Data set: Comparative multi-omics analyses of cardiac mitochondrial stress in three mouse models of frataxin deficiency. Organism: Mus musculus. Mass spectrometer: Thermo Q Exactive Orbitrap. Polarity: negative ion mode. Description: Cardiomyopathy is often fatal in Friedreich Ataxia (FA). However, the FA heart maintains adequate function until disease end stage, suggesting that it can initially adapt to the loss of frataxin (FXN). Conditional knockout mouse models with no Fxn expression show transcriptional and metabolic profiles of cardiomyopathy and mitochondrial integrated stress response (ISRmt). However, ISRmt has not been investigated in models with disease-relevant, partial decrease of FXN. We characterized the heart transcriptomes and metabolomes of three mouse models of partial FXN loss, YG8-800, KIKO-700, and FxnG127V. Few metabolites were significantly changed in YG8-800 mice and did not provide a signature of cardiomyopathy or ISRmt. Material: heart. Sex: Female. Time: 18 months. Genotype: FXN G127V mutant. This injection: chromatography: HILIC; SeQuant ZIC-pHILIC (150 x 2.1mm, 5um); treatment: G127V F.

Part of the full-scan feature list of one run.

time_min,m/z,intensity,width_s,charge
7.23,300.106,2.3e5,15,1
7.25,309.112,1.0e6,14,1
7.29,392.120,2.8e5,15,1
7.29,410.130,2.5e5,14,1
7.36,129.019,1.0e6,70,-
7.36,306.156,5.3e5,14,1
7.38,122.025,2.2e5,20,-
7.44,141.017,2.8e6,23,1
7.44,88.004,9.5e5,15,-
7.44,130.051,4.9e5,15,1
7.44,208.986,4.2e5,42,-
7.46,233.030,3.5e5,155,1
7.46,82.954,2.3e5,20,-
7.48,166.018,1.9e6,6,-
7.48,89.024,1.5e6,24,-
7.57,129.019,7.7e5,22,-
7.63,103.040,1.3e8,5,1
7.67,229.069,6.8e5,15,-
7.67,181.051,5.0e5,16,1
7.69,105.044,1.6e6,7,-
7.71,109.004,4.1e6,7,-
7.71,103.037,2.1e6,11,1
7.71,88.004,1.0e6,20,-
7.71,103.012,8.8e5,10,-
7.71,103.032,2.7e5,10,-
7.73,226.996,1.9e6,38,1
7.73,117.019,1.2e6,9,-
7.73,215.073,9.1e5,13,-
7.73,103.067,8.0e5,9,1
7.73,199.038,3.8e5,15,-
7.73,196.028,2.5e5,13,-
7.73,214.077,2.1e5,13,-
7.75,104.043,1.1e7,18,1
7.75,223.082,1.8e6,16,-
7.75,242.078,6.3e5,15,1
7.75,207.087,4.1e5,13,1
7.75,226.012,3.0e5,46,-
7.75,305.055,2.6e5,15,-
7.75,191.020,2.2e5,70,-
7.77,103.040,2.4e8,11,1
7.77,148.044,1.4e6,10,1
7.77,142.998,2.6e5,59,-
7.79,185.043,8.0e5,20,-
7.79,203.083,7.6e5,16,1
7.79,261.029,4.8e5,20,1
7.79,267.108,2.6e5,13,1
7.81,149.994,7.4e6,127,-
7.81,151.015,1.7e6,29,-
7.81,178.018,1.5e6,13,1
7.81,228.993,6.0e5,37,1
7.81,147.066,4.2e5,12,-
7.81,173.009,3.9e5,70,-
7.81,163.061,2.6e5,17,-
7.81,122.025,2.4e5,22,-
7.81,245.051,2.0e5,20,1
7.81,103.051,2.0e5,10,-
7.81,224.086,1.8e5,15,1
7.83,89.024,2.3e6,10,-
7.83,258.074,3.6e5,13,-
7.83,222.098,3.5e5,16,1
7.83,285.094,2.9e5,15,1
7.85,103.040,2.1e8,11,-
7.89,109.004,3.8e6,18,-
7.89,141.017,2.4e6,21,-
7.89,160.061,3.9e5,25,1
7.91,201.057,5.5e5,5,-
7.93,243.062,9.3e5,16,1
7.93,103.013,2.4e5,11,-
7.96,89.021,4.3e5,6,-
7.98,112.051,1.8e6,22,-
7.98,117.019,1.3e6,5,-
8.00,89.024,1.2e8,7,-
8.06,307.035,2.9e5,15,-
8.06,235.082,2.7e5,11,1
8.06,89.033,2.1e5,18,-
8.08,201.038,1.1e6,17,1
8.08,89.046,9.1e5,12,-
8.08,89.001,6.5e5,7,-
8.08,89.017,2.0e5,16,-
8.10,89.021,7.4e5,17,-
8.10,221.012,4.0e5,15,-
8.10,89.033,3.2e5,7,-
8.10,89.014,2.9e5,15,-
8.10,122.025,2.5e5,27,-
8.10,291.057,2.0e5,15,1
8.12,90.027,1.0e7,10,1
8.12,187.042,7.3e6,20,1
8.12,186.045,1.8e6,20,-
8.12,179.056,8.6e5,13,1
8.14,89.024,2.9e8,13,1
8.14,87.009,9.3e5,117,-
8.14,128.072,3.8e5,16,-
8.14,125.001,3.4e5,17,-
8.14,261.046,2.8e5,21,-
8.16,247.013,6.1e5,23,-
8.16,277.024,4.4e5,20,-
8.18,90.027,9.8e6,11,-
8.18,109.004,3.8e6,108,-
8.18,171.027,7.7e5,23,-
8.20,104.043,2.5e6,11,-
